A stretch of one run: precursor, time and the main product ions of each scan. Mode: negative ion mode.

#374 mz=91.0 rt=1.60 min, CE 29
71.9 1
89.0 1
90.8 100

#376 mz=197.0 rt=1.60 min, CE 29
61.7 100

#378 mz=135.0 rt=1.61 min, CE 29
133.9 100
134.9 7

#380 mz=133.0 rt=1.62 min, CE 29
114.9 2
132.9 100

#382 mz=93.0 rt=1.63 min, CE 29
60.0 1
75.0 1
92.8 100

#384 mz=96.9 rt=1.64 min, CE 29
52.7 3
96.7 100

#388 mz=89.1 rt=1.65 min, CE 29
87.8 16
88.9 100

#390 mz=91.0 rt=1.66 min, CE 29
77.0 1
90.9 100

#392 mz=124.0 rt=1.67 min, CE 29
61.7 100
79.6 91
103.9 9
104.7 18
105.9 4
123.8 33

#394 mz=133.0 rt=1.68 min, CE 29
114.9 2
132.9 100

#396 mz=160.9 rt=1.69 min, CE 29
72.7 8
96.9 8
100.9 21
112.9 8
115.0 6
116.8 100
131.0 26
132.8 18
143.0 6
161.0 11

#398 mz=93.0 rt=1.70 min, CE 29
61.9 1
92.8 100

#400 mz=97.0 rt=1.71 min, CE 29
52.6 3
96.7 100

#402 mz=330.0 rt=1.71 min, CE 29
312.0 100
313.0 5

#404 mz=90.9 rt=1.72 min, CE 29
59.9 1
75.9 1
90.7 100

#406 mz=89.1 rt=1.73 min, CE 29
74.8 1
75.9 1
88.8 100

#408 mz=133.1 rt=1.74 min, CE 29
114.9 3
132.9 100

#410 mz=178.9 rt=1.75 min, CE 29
88.7 34
106.6 11
118.8 39
130.9 11
132.8 29
133.8 40
134.8 80
142.7 58
149.0 9
160.9 100

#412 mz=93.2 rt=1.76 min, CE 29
92.8 100

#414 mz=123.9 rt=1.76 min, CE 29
61.7 100
79.5 73
91.9 7
103.8 6
104.9 11
123.9 38

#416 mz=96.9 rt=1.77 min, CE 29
52.6 3
96.7 100

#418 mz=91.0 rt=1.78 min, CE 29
76.0 24
89.0 100

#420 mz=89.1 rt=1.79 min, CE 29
58.9 1
76.0 1
88.7 100

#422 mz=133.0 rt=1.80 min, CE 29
114.8 4
132.9 100

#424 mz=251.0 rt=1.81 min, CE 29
100.8 10
112.9 5
142.9 4
159.1 4
160.9 100
227.4 4

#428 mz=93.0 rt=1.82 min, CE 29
91.9 6
92.8 100

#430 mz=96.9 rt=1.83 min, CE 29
52.8 3
96.7 100

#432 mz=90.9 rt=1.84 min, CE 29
58.9 1
90.7 100

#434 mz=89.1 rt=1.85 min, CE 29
74.8 1
88.7 100

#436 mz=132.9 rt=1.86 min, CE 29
115.0 3
132.9 100

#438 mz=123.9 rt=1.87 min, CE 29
59.7 3
60.7 3
61.6 100
79.1 17
79.8 55
91.8 7
92.9 7
103.9 12
104.8 21
123.9 36

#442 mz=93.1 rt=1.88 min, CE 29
91.9 4
92.8 100

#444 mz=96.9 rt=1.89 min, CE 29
52.7 3
96.7 100

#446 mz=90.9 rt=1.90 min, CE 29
59.9 1
71.9 1
90.8 100

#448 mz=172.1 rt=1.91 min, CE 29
153.0 41
154.0 63
171.9 100

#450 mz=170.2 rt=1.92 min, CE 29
71.8 4
151.9 57
152.9 100
153.9 4
170.0 35

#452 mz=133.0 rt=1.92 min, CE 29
114.9 6
132.9 100

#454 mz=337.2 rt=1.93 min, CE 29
163.0 8
190.9 100

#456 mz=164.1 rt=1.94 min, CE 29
146.9 81
164.0 100

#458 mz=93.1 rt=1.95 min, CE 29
60.0 1
62.0 1
65.0 1
72.9 1
73.9 1
92.7 100

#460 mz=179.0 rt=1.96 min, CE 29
86.8 9
88.7 41
112.9 13
118.8 34
130.7 12
132.9 13
134.8 53
142.9 58
148.9 18
160.7 100

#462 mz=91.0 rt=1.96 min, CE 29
89.1 2
90.8 100

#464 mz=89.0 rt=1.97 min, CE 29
87.7 15
88.7 100

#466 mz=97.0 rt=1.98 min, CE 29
52.7 4
96.8 100

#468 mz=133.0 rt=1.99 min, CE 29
114.7 5
132.9 100

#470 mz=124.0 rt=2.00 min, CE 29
61.6 100
79.1 15
79.8 63
91.9 8
92.8 3
103.7 9
104.8 16
105.8 3
123.9 36

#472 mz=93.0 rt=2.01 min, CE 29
91.7 3
92.8 100

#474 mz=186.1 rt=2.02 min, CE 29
124.0 4
124.9 100
126.0 9
166.9 7
168.0 3
169.0 4
186.0 8

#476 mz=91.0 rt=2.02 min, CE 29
58.9 1
71.9 1
90.7 100

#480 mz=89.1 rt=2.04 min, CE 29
74.7 100

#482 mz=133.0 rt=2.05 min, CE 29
88.9 1
114.9 4
132.9 100

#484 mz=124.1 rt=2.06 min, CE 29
59.9 3
61.7 100
79.7 87
91.8 4
103.7 11
104.8 20
123.9 32

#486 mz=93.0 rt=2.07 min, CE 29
91.9 5
92.8 100

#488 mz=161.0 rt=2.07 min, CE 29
72.8 10
88.7 11
96.7 14
100.8 18
112.9 13
116.7 100
130.9 44
132.9 15
142.8 10
161.0 17

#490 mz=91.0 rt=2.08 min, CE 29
89.9 17
90.9 100

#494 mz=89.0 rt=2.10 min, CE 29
58.9 1
70.9 1
74.7 1
88.8 100

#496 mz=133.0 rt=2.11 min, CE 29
88.9 1
114.9 4
133.0 100

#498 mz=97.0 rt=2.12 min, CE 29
52.7 4
96.7 100

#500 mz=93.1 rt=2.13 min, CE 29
61.9 1
92.8 100

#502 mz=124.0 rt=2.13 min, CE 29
61.0 5
61.7 100
79.4 93
91.8 9
92.7 5
96.8 5
103.9 9
104.8 25
105.9 5
123.8 46

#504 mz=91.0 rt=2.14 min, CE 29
89.7 10
90.7 100

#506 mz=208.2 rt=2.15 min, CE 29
118.9 4
119.9 21
121.0 10
145.0 5
146.1 8
164.0 100
165.0 7
189.0 3
190.0 7

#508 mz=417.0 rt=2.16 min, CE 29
208.0 100

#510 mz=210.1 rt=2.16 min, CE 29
119.9 11
121.0 18
122.0 8
146.0 6
147.0 8
164.0 17
165.0 100
166.1 5
190.0 4
191.0 8

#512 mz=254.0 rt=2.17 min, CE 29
207.2 18
207.9 100
235.1 3

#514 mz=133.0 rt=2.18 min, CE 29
114.8 8
132.8 100

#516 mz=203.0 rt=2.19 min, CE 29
115.9 28
141.9 11
158.9 100
160.0 8
185.9 9

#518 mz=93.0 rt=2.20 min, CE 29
61.9 1
73.9 1
76.9 1
92.8 100

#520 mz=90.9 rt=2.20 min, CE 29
90.1 20
90.8 100

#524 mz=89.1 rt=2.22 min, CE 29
74.9 1
88.8 100

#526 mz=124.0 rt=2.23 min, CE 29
61.7 100
79.1 19
79.8 69
91.8 6
103.7 8
104.9 17
105.9 5
123.9 30

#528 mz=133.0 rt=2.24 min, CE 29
114.8 5
133.0 100

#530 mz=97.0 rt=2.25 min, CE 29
52.8 4
96.8 100

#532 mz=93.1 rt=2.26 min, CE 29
71.9 1
73.0 1
74.0 1
92.8 100

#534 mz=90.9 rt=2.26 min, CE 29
90.0 17
90.9 100

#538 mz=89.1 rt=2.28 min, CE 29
74.7 1
88.7 100

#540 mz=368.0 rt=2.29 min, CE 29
160.9 4
178.8 100
250.6 8
350.0 77

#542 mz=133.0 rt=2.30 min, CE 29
114.9 5
132.9 100

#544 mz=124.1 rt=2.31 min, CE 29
59.8 4
61.6 100
79.1 24
79.8 56
91.8 7
104.1 11
104.8 24
105.7 6
123.8 52

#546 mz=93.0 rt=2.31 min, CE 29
59.0 1
61.9 1
73.9 1
74.9 1
92.8 100

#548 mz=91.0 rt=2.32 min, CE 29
58.9 1
70.9 1
72.9 1
76.0 1
89.0 1
90.7 100

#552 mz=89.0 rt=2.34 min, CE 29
87.9 17
88.8 100

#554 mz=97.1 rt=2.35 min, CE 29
52.8 4
96.8 100

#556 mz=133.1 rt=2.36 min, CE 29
114.8 5
132.9 100

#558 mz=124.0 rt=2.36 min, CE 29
59.6 5
61.6 100
79.2 14
79.8 57
91.9 5
92.8 5
103.8 8
104.9 18
105.9 5
123.8 39

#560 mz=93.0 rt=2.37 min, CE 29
90.9 1
92.8 100

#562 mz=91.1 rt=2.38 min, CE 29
73.0 1
76.0 1
90.7 100

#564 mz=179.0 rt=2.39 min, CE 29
86.8 7
88.7 41
100.8 7
112.7 9
118.8 30
130.9 12
134.9 20
142.8 53
148.9 11
160.9 100

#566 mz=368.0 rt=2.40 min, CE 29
179.0 7
349.9 100

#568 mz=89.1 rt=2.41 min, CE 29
87.7 15
88.7 100

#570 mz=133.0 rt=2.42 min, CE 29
88.7 1
100.9 1
114.8 6
132.9 100

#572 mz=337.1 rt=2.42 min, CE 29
162.8 8
172.9 12
190.9 100

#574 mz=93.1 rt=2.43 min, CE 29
60.1 1
73.9 1
92.7 100

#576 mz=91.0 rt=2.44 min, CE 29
76.9 1
90.8 100

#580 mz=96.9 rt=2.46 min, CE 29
52.7 3
96.7 100

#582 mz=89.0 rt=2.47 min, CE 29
74.7 1
88.8 100

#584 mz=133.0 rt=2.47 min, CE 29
88.7 1
114.7 6
132.9 100

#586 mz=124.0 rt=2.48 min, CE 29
61.7 100
78.4 5
79.7 71
91.9 9
96.9 3
103.7 13
104.8 21
105.8 5
123.8 44

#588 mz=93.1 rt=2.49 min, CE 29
60.0 1
72.9 1
74.0 1
74.9 1
92.8 100

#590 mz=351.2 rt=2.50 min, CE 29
112.9 10
231.0 6
241.0 3
242.0 4
248.9 100
250.1 9
267.1 3
333.0 20
334.1 3

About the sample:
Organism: Nicotiana tabacum
Strain: White Burley
Method: LC-MS negative ion mode, Thermo LTQ
Material: leaf
Study: M-CMV infected Nicotiana tabacum
Accession: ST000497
